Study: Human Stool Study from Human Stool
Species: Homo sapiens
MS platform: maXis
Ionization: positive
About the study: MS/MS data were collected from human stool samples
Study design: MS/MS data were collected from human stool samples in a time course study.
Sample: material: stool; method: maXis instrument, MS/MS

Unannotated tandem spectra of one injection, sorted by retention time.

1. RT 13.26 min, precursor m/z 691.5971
145.102 5
171.098 4
171.118 5
180.217 6
181.956 4
193.159 4
209.109 5
220.237 5
263.229 5
271.223 5
281.146 5
284.827 7
291.213 4
293.000 4
313.268 6
321.239 87
321.295 4
322.241 12
324.376 5
327.232 5
357.279 4
362.169 4
393.348 4
417.987 5
469.339 4
505.343 4
550.733 6
609.742 5
686.850 5
689.008 4
689.275 4
689.465 7
689.581 15
689.646 4
690.021 4
691.593 100

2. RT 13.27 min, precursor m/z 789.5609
163.826 4
184.075 7
185.071 4
201.130 6
206.139 4
215.122 5
247.104 4
263.133 5
279.236 5
280.107 6
333.123 5
341.093 4
352.285 5
354.898 5
357.279 5
358.281 4
363.286 5
365.203 6
397.272 9
397.344 6
415.284 6
416.278 6
418.292 4
448.277 5
467.360 5
486.253 4
488.271 4
510.235 5
565.171 4
580.154 5
605.551 4
663.428 7
692.608 5
696.805 5
756.352 4
789.565 100

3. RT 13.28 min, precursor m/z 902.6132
236.091 5
321.256 6
330.166 4
339.266 18
340.273 6
357.278 8
358.199 3
492.310 100
493.312 33
494.316 7
510.320 5
848.581 5
866.595 6
867.591 3
884.599 4
885.602 4
902.619 4

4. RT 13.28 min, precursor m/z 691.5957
96.090 6
111.079 6
121.146 5
128.079 6
179.144 5
187.040 5
212.156 6
275.165 6
281.069 6
286.154 5
301.247 5
306.135 5
321.240 100
321.290 5
322.243 20
324.258 7
355.183 5
363.855 6
364.333 5
414.209 5
458.920 5
463.120 5
476.246 5
481.125 5
505.345 6
556.318 6
575.172 5
592.994 5
653.406 5
662.359 5
673.478 6
676.332 5
682.315 5
689.493 7
689.590 23
691.598 99

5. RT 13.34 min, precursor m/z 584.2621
75.960 7
119.081 7
123.130 6
133.106 12
143.112 7
145.071 7
145.100 9
149.094 9
150.981 6
153.091 7
159.119 8
160.088 23
172.085 7
177.098 7
185.128 7
187.146 12
208.145 7
211.148 10
227.121 7
245.047 7
263.179 11
271.135 8
278.204 7
285.218 8
286.133 28
287.136 12
288.143 13
297.125 16
298.181 7
299.138 100
300.143 28
300.206 10
301.152 20
398.292 10
417.301 9
504.348 7

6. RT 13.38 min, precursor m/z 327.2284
95.088 7
117.958 12
123.116 7
124.114 8
135.113 7
138.131 7
148.071 11
158.965 13
163.141 8
168.172 7
174.870 9
192.867 7
202.859 7
210.887 7
218.888 7
220.867 8
222.102 8
222.865 14
230.864 7
231.885 7
232.865 9
233.900 20
235.900 7
239.179 7
243.140 7
243.881 7
250.163 7
256.268 10
261.898 10
276.053 7
283.196 7
284.294 14
285.278 7
303.293 17
325.219 14
327.227 100

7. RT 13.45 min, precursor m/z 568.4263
105.070 35
119.084 100
121.102 50
131.088 33
133.101 35
143.085 27
145.102 95
147.116 44
157.101 56
159.116 84
160.121 47
170.110 48
171.115 51
172.120 25
173.133 50
175.151 55
183.116 49
184.123 28
185.132 41
187.147 30
196.123 48
197.132 60
198.144 26
209.133 39
211.148 32
224.156 26
237.163 32
254.207 27
265.193 24
283.201 26
284.057 31
302.067 99
338.256 64
339.259 28
430.324 44
476.368 24

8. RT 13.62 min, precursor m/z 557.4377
47.068 4
102.075 5
121.107 5
137.131 5
138.096 5
156.962 4
158.960 4
173.111 4
184.896 5
185.015 4
198.966 5
203.103 4
217.121 6
221.141 6
223.028 5
226.191 4
235.011 4
253.159 5
262.067 4
266.267 5
268.099 5
269.057 4
273.178 5
282.284 5
284.985 5
323.203 4
343.668 4
361.315 4
367.786 4
368.183 4
386.671 5
388.452 4
392.147 4
433.871 5
479.657 4
557.438 100

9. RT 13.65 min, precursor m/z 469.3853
107.089 3
114.148 3
125.134 2
137.129 3
162.899 2
163.077 3
168.144 2
169.158 3
171.002 2
172.085 3
172.996 3
181.067 3
187.043 4
187.075 2
191.003 2
191.905 2
199.066 4
231.199 3
243.301 3
284.814 3
317.160 3
323.266 2
337.181 4
338.127 3
339.179 4
340.089 4
367.264 3
379.896 3
413.230 3
427.276 3
452.352 2
464.263 3
466.532 3
467.325 5
467.526 8
469.384 100

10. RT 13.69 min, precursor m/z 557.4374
46.045 5
111.119 7
115.087 7
148.120 5
177.109 6
193.881 6
222.138 7
227.080 7
238.135 7
249.218 6
251.205 6
252.019 5
254.084 5
255.089 5
276.046 5
278.138 6
279.073 5
293.198 6
296.053 5
320.130 5
329.166 7
334.129 7
347.015 5
352.241 5
363.313 6
365.214 6
389.340 5
398.931 5
472.350 5
530.185 5
536.408 7
552.148 5
554.453 6
555.398 6
555.535 7
557.436 100

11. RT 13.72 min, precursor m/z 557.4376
101.081 11
124.009 6
129.066 7
161.095 7
177.122 7
184.890 7
188.055 7
193.165 8
198.136 7
217.074 9
222.161 7
233.189 6
257.013 6
272.957 9
286.124 8
295.059 7
305.203 8
309.004 7
320.297 9
344.210 7
355.884 7
359.180 6
406.361 8
417.423 9
419.183 6
468.358 7
475.361 7
498.120 7
510.143 8
513.322 6
516.538 6
528.511 6
542.152 6
555.305 6
555.380 8
557.438 100

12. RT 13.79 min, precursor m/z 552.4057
66.057 7
125.040 7
137.052 8
138.145 9
148.040 36
149.039 8
163.061 9
165.096 8
165.853 8
166.050 100
167.053 12
177.109 7
190.928 7
231.807 8
249.149 7
265.851 9
275.155 7
287.278 8
292.249 12
303.027 10
326.151 8
344.214 8
355.067 7
358.081 7
399.308 8
433.279 8
460.181 7
484.348 8
505.382 7
517.298 8
532.865 7
535.287 7
536.395 11
549.247 8
550.437 8
550.634 11

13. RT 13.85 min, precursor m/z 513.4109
123.121 8
136.046 8
147.089 7
163.107 8
167.143 9
177.131 7
180.869 9
181.961 7
187.143 9
189.095 8
189.155 7
201.877 9
226.227 7
229.181 7
231.102 7
256.271 12
269.243 9
272.137 9
284.106 9
297.183 7
327.228 7
330.173 10
345.284 10
347.171 10
351.256 10
357.276 7
407.143 9
418.219 9
455.354 7
492.299 7
495.315 7
497.184 9
498.315 9
504.707 7
511.402 8
513.410 100

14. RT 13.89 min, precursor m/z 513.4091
125.029 11
143.086 7
154.976 10
171.116 10
182.195 9
183.095 11
191.143 9
201.068 8
202.084 9
249.124 8
249.991 9
252.171 11
256.267 11
283.136 10
283.261 18
285.230 8
289.797 8
301.134 10
305.113 8
326.808 10
343.232 10
347.178 8
375.208 10
378.333 12
380.179 8
381.801 10
387.383 8
395.239 8
401.894 8
466.141 8
466.274 8
467.421 8
471.081 8
510.472 9
511.478 9
513.410 100

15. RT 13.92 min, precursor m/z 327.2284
71.879 12
105.072 9
115.965 15
116.973 9
117.960 13
123.119 11
124.091 8
130.121 8
135.120 9
137.145 9
146.090 9
150.030 8
151.032 11
173.100 9
192.900 13
204.869 11
209.124 10
212.878 11
215.888 10
219.880 9
223.140 8
224.142 9
230.863 13
230.896 10
232.852 9
233.907 13
235.767 9
238.877 12
241.031 9
243.880 9
244.901 9
246.877 9
251.910 15
255.096 9
256.270 12
327.229 100

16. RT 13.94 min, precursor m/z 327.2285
98.984 10
124.093 10
126.973 11
145.100 10
151.167 9
156.984 10
157.076 9
158.963 11
171.204 10
174.854 11
175.110 14
185.126 9
186.223 9
187.878 13
191.173 9
192.869 9
196.868 11
210.882 17
213.159 8
215.889 17
216.887 11
217.883 9
219.889 10
220.868 17
221.871 10
230.861 11
233.901 11
234.849 9
241.868 10
243.887 15
256.266 10
261.887 18
270.271 9
283.203 9
285.294 12
327.228 100

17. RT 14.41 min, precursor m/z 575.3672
105.000 24
105.016 15
107.085 12
111.132 10
165.085 9
165.124 10
177.061 13
195.026 11
196.049 11
201.161 11
207.068 10
209.054 37
210.056 21
261.031 11
265.103 12
273.216 11
291.199 14
291.228 9
345.213 22
346.211 10
347.222 13
359.213 13
382.208 9
401.049 11
439.170 10
460.315 18
475.027 10
475.348 100
476.347 33
477.360 18
494.365 10
503.261 9
531.408 20
573.393 9
573.606 9
575.362 25

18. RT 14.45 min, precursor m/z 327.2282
98.958 9
107.073 9
115.965 11
116.974 9
117.074 10
119.085 10
119.960 9
126.968 8
128.987 10
137.107 9
153.086 12
158.966 11
189.125 10
202.868 10
210.884 9
212.877 8
215.891 32
217.887 17
220.866 9
228.899 10
233.897 9
233.936 9
234.897 26
237.164 9
237.890 8
238.878 14
243.168 8
243.876 10
246.889 11
251.937 12
253.919 13
255.133 9
262.897 9
324.319 9
325.216 10
327.231 100

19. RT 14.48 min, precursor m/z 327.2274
99.083 13
117.966 11
129.089 9
135.981 11
156.012 10
158.962 21
159.118 8
165.103 9
166.106 9
174.127 9
177.130 9
181.093 15
190.127 10
192.865 17
206.162 9
215.886 22
217.877 8
219.173 9
219.883 10
221.874 20
229.133 10
230.865 11
232.867 9
233.904 9
234.870 10
235.898 12
238.877 21
239.148 12
246.892 9
257.893 10
260.133 9
261.897 15
263.886 13
309.209 11
325.207 11
327.227 100

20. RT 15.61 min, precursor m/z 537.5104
118.091 11
147.115 10
170.056 12
180.060 10
187.116 12
188.124 16
199.021 10
199.116 8
237.047 14
256.261 10
258.101 11
271.114 11
291.793 8
301.209 10
318.797 11
339.355 8
339.813 10
340.288 8
341.302 11
343.318 11
354.815 10
355.314 20
356.307 9
363.775 10
369.345 14
426.786 8
427.144 9
439.811 10
453.781 8
475.798 12
535.157 9
535.244 10
535.324 27
535.378 16
535.410 13
537.511 100

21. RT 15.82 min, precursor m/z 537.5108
143.085 10
174.119 11
185.905 10
187.122 24
188.101 15
188.135 10
199.113 10
199.133 14
207.067 10
213.138 11
226.944 9
237.871 12
297.206 10
309.034 14
318.789 12
340.300 9
341.107 9
341.291 11
354.304 9
356.315 13
358.938 12
367.168 13
369.320 24
372.957 12
379.248 11
408.792 14
427.817 11
429.781 13
433.419 11
457.834 9
496.168 12
500.264 10
535.329 33
535.432 9
535.506 9
537.512 100

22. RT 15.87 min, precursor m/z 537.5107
50.014 5
187.122 25
188.126 5
199.130 7
200.133 8
213.133 9
214.941 8
218.987 7
223.131 5
233.067 7
238.970 6
318.811 6
336.799 8
340.238 11
340.286 8
341.287 11
347.392 6
354.013 8
354.297 15
355.304 21
356.319 11
369.323 12
370.330 6
371.151 8
377.060 6
393.675 7
427.156 10
446.964 8
491.442 8
495.133 7
521.260 7
527.674 6
534.871 11
535.323 26
535.695 8
537.509 100

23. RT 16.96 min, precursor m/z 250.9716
87.016 7
96.941 8
97.989 7
113.963 24
115.960 100
116.961 9
117.960 12
126.976 9
128.882 8
131.971 9
133.971 47
135.875 7
144.921 7
148.089 8
149.903 10
152.931 7
156.994 8
161.906 7
162.902 9
164.902 8
169.912 8
170.880 7
170.958 8
177.909 8
179.906 9
181.054 8
182.921 8
185.925 20
188.880 7
202.936 8
203.103 8
204.926 8
207.893 7
209.936 10
213.058 8
242.929 7
